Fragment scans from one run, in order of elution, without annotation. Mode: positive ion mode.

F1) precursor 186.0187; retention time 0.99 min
mz[84.9598]=0.76 / mz[88.0217]=0.05 / mz[88.8890]=0.04 / mz[99.0438]=0.09 / mz[102.9704]=0.07 / mz[104.0453]=1.00 / mz[123.0804]=0.06 / mz[125.9863]=0.10 / mz[143.9968]=0.16 / mz[145.0491]=0.05 / mz[146.0580]=0.19 / mz[146.0805]=0.07

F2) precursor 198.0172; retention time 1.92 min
mz[102.0912]=0.11 / mz[115.9641]=1.00 / mz[133.9747]=0.21 / mz[154.9901]=0.04 / mz[156.9908]=0.98 / mz[158.1541]=0.99

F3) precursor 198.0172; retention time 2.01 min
mz[102.0913]=0.05 / mz[115.9641]=1.00 / mz[133.9746]=0.22 / mz[154.9901]=0.02 / mz[156.9908]=0.99 / mz[158.1541]=0.73

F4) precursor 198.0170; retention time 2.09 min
mz[102.0913]=0.03 / mz[115.9641]=0.95 / mz[133.9746]=0.19 / mz[154.9900]=0.03 / mz[156.9908]=1.00 / mz[157.9938]=0.03 / mz[158.1540]=0.44 / mz[198.0171]=0.03

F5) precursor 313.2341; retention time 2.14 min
mz[90.0548]=0.05 / mz[184.8888]=0.10 / mz[205.8851]=0.01 / mz[313.2341]=1.00

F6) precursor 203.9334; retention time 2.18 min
mz[77.0174]=0.06 / mz[113.9635]=0.70 / mz[131.9742]=0.12 / mz[142.0260]=0.12 / mz[154.9904]=1.00 / mz[162.0553]=0.07 / mz[163.0981]=0.23

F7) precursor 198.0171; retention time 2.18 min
mz[102.0912]=0.04 / mz[113.9639]=0.03 / mz[115.9641]=0.86 / mz[133.9746]=0.18 / mz[154.9903]=0.03 / mz[156.9907]=1.00 / mz[157.9936]=0.03 / mz[158.1540]=0.44 / mz[198.0173]=0.05

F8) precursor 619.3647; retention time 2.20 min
mz[86.0965]=0.03 / mz[133.1627]=0.04 / mz[172.8673]=0.03 / mz[246.2142]=0.04 / mz[385.2360]=0.04 / mz[505.3582]=0.04 / mz[573.3566]=0.12 / mz[619.3665]=1.00

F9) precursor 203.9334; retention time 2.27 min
mz[86.9847]=0.06 / mz[91.9250]=0.07 / mz[113.9636]=0.74 / mz[131.9744]=0.15 / mz[154.9903]=1.00 / mz[162.1019]=0.07 / mz[162.9829]=0.09 / mz[163.0975]=0.08 / mz[164.0696]=0.07

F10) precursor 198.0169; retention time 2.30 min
mz[102.0913]=0.05 / mz[113.9636]=0.06 / mz[115.9640]=0.71 / mz[133.9748]=0.12 / mz[154.9901]=0.06 / mz[156.9907]=1.00 / mz[158.1540]=0.68 / mz[198.0170]=0.04

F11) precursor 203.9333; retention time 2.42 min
mz[80.9481]=0.05 / mz[113.9637]=0.42 / mz[131.9740]=0.07 / mz[154.9901]=1.00 / mz[162.1025]=0.07 / mz[163.0975]=0.17 / mz[164.0699]=0.05 / mz[164.0819]=0.08

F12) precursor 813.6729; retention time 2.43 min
mz[86.0965]=0.11 / mz[124.9998]=0.05 / mz[184.0733]=1.00 / mz[185.0769]=0.11 / mz[186.0776]=0.04

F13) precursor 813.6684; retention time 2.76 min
mz[86.0966]=0.11 / mz[124.9998]=0.05 / mz[184.0734]=1.00 / mz[185.0770]=0.12 / mz[186.0777]=0.04

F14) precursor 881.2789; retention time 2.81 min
mz[116.0529]=0.38 / mz[128.1434]=0.09 / mz[172.1155]=0.75 / mz[173.1187]=0.06 / mz[174.1118]=0.03 / mz[184.0736]=0.10 / mz[283.0185]=0.19 / mz[287.2699]=0.03 / mz[298.7312]=0.03 / mz[305.9809]=0.04 / mz[309.0529]=0.03 / mz[311.0492]=0.03 / mz[391.0442]=0.03 / mz[471.1062]=0.51 / mz[472.1072]=0.32 / mz[473.1019]=1.00 / mz[474.1034]=0.18 / mz[832.7509]=0.03

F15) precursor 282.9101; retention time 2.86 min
mz[85.1014]=0.08 / mz[90.9767]=0.11 / mz[116.9715]=0.02 / mz[160.9124]=0.03 / mz[201.9752]=0.12 / mz[242.2843]=1.00 / mz[243.2877]=0.16

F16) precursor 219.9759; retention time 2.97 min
mz[98.9611]=0.02 / mz[105.0335]=0.96 / mz[111.9843]=0.03 / mz[116.9719]=0.11 / mz[127.9536]=0.07 / mz[128.9512]=0.03 / mz[135.9259]=0.03 / mz[137.9230]=0.34 / mz[138.9799]=0.09 / mz[139.9879]=0.68 / mz[141.9834]=0.02 / mz[153.9378]=0.03 / mz[154.9373]=0.03 / mz[155.9335]=0.31 / mz[155.9747]=0.03 / mz[168.9813]=0.12 / mz[169.9768]=0.12 / mz[176.9530]=0.13 / mz[177.9541]=0.10 / mz[178.9494]=1.00 / mz[178.9905]=0.09 / mz[179.9511]=0.07 / mz[180.0066]=0.03 / mz[180.0654]=0.10 / mz[181.0144]=0.10 / mz[196.9595]=0.07 / mz[217.9787]=0.06 / mz[219.9762]=0.40

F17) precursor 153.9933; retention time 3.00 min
mz[89.0020]=0.07 / mz[98.0073]=0.02 / mz[101.0112]=0.03 / mz[111.0203]=0.12 / mz[112.0180]=1.00 / mz[113.0166]=0.23 / mz[114.0165]=0.07 / mz[114.0913]=0.04 / mz[117.9595]=0.05 / mz[132.0352]=0.03 / mz[133.0323]=0.08 / mz[140.9755]=0.02 / mz[141.9836]=0.04

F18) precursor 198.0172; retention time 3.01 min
mz[115.9641]=0.69 / mz[133.9747]=0.13 / mz[139.9879]=0.03 / mz[156.9908]=1.00 / mz[157.9936]=0.04 / mz[158.1541]=0.12 / mz[198.0173]=0.04

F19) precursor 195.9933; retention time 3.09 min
mz[112.9668]=0.29 / mz[113.9637]=0.66 / mz[131.9745]=0.16 / mz[153.9933]=0.27 / mz[154.9902]=1.00 / mz[155.9922]=0.06 / mz[172.9776]=0.03 / mz[178.9899]=0.03 / mz[195.9931]=0.03

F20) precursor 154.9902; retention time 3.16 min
mz[89.0020]=0.03 / mz[90.0008]=0.05 / mz[91.0006]=0.04 / mz[101.0114]=0.06 / mz[112.0180]=0.22 / mz[113.0167]=0.74 / mz[113.1078]=0.05 / mz[114.0166]=0.33 / mz[114.0551]=0.03 / mz[114.0665]=0.09 / mz[114.0915]=1.00 / mz[115.0948]=0.08 / mz[119.9571]=0.03 / mz[126.9719]=0.04 / mz[133.0327]=0.10 / mz[134.0320]=0.03 / mz[140.9514]=0.05

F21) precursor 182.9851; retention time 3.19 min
mz[98.9842]=0.04 / mz[100.9566]=0.02 / mz[101.9842]=0.02 / mz[113.9638]=0.07 / mz[114.9801]=0.07 / mz[116.9720]=0.03 / mz[118.9673]=0.34 / mz[120.0150]=0.16 / mz[121.0152]=0.23 / mz[122.0131]=0.10 / mz[130.0205]=0.10 / mz[131.0187]=0.03 / mz[132.9904]=0.08 / mz[139.9880]=0.20 / mz[140.9949]=0.07 / mz[141.0276]=0.04 / mz[141.9834]=1.00 / mz[142.0269]=0.14 / mz[142.0451]=0.12 / mz[142.9849]=0.03 / mz[143.0112]=0.02 / mz[143.0232]=0.03 / mz[143.0342]=0.04 / mz[154.9902]=0.03 / mz[162.0412]=0.03 / mz[167.9988]=0.02 / mz[173.9961]=0.03

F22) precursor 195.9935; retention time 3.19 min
mz[90.9477]=0.02 / mz[112.9668]=0.09 / mz[113.9637]=0.70 / mz[131.9743]=0.17 / mz[153.9932]=0.07 / mz[154.9902]=1.00 / mz[155.9932]=0.05

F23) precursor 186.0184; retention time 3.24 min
mz[84.9599]=0.02 / mz[103.0504]=0.02 / mz[103.9556]=0.05 / mz[104.0456]=0.28 / mz[121.9662]=0.41 / mz[143.9807]=0.05 / mz[144.9822]=1.00 / mz[145.9851]=0.02 / mz[146.0587]=0.05

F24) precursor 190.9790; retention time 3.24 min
mz[100.0245]=0.02 / mz[103.9556]=0.04 / mz[105.0338]=0.04 / mz[105.9543]=0.03 / mz[105.9628]=0.10 / mz[110.0088]=0.15 / mz[121.9660]=0.43 / mz[123.0407]=0.04 / mz[123.9643]=0.29 / mz[125.9637]=0.03 / mz[128.0192]=0.45 / mz[130.1620]=0.03 / mz[144.1201]=0.02 / mz[144.9822]=1.00 / mz[145.9858]=0.06 / mz[146.0301]=0.05 / mz[146.9804]=0.76 / mz[149.9120]=0.02 / mz[150.0138]=0.04 / mz[150.0310]=0.03 / mz[151.0354]=0.84 / mz[169.0456]=0.03 / mz[173.0297]=0.11

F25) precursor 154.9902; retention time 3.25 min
mz[90.0008]=0.03 / mz[101.0107]=0.04 / mz[112.0181]=0.09 / mz[113.0167]=0.38 / mz[113.1072]=0.04 / mz[114.0167]=0.13 / mz[114.0390]=0.03 / mz[114.0552]=0.02 / mz[114.0663]=0.05 / mz[114.0914]=1.00 / mz[115.0946]=0.07 / mz[133.0320]=0.06 / mz[140.9509]=0.03

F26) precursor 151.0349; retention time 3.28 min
mz[77.9989]=0.04 / mz[87.0041]=0.11 / mz[88.0043]=0.04 / mz[99.0137]=0.02 / mz[109.0225]=0.04 / mz[110.0200]=1.00 / mz[111.0201]=0.52 / mz[113.9636]=0.13 / mz[131.9742]=0.04

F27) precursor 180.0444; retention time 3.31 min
mz[97.9914]=0.81 / mz[98.9614]=0.06 / mz[98.9843]=0.45 / mz[99.0916]=0.14 / mz[105.0335]=0.32 / mz[111.9845]=0.02 / mz[113.9638]=0.26 / mz[116.0021]=0.20 / mz[116.9719]=0.39 / mz[119.0171]=0.05 / mz[120.0151]=0.36 / mz[128.9508]=0.15 / mz[131.9742]=0.06 / mz[138.0625]=0.04 / mz[138.9950]=0.02 / mz[139.0180]=0.58 / mz[139.9880]=1.00 / mz[140.0109]=0.02 / mz[140.0684]=0.16 / mz[146.9612]=0.06 / mz[154.9903]=0.22 / mz[169.9775]=0.20 / mz[180.0445]=0.04

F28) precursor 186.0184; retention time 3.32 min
mz[76.0400]=0.02 / mz[84.9599]=0.13 / mz[103.0501]=0.04 / mz[103.9556]=0.09 / mz[104.0455]=0.50 / mz[119.0136]=0.03 / mz[121.9663]=0.59 / mz[125.9861]=0.03 / mz[143.9808]=0.07 / mz[144.9823]=1.00 / mz[146.0588]=0.05 / mz[146.0814]=0.03 / mz[172.9774]=0.03

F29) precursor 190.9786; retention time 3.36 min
mz[100.0241]=0.04 / mz[103.9554]=0.04 / mz[105.9548]=0.03 / mz[105.9630]=0.17 / mz[110.0086]=0.13 / mz[121.9662]=0.48 / mz[122.0192]=0.05 / mz[123.0400]=0.04 / mz[123.9643]=0.36 / mz[125.9635]=0.03 / mz[128.0193]=0.59 / mz[132.0033]=0.13 / mz[139.9821]=0.15 / mz[144.9822]=0.90 / mz[145.0348]=0.06 / mz[145.9857]=0.03 / mz[146.0298]=0.13 / mz[146.9803]=0.61 / mz[150.0143]=0.18 / mz[151.0354]=1.00 / mz[167.9768]=0.12 / mz[169.0457]=0.05 / mz[173.0304]=0.28 / mz[190.9782]=0.05

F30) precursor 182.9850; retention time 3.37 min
mz[109.0052]=0.04 / mz[110.0198]=0.03 / mz[113.9637]=0.59 / mz[118.9674]=0.19 / mz[120.0150]=1.00 / mz[121.0155]=0.10 / mz[122.0120]=0.02 / mz[130.0205]=0.08 / mz[131.0186]=0.03 / mz[131.9748]=0.16 / mz[138.9591]=0.03 / mz[139.9878]=0.12 / mz[141.0282]=0.09 / mz[141.9587]=0.03 / mz[141.9834]=0.49 / mz[142.0457]=0.08 / mz[142.9863]=0.03 / mz[143.0105]=0.02 / mz[154.9904]=0.35 / mz[155.9856]=0.10 / mz[156.9700]=0.06 / mz[159.9695]=0.03 / mz[161.0417]=0.03 / mz[162.0415]=0.02 / mz[173.9967]=0.16 / mz[179.9859]=0.08 / mz[182.9853]=0.12

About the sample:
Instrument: Q Exactive
This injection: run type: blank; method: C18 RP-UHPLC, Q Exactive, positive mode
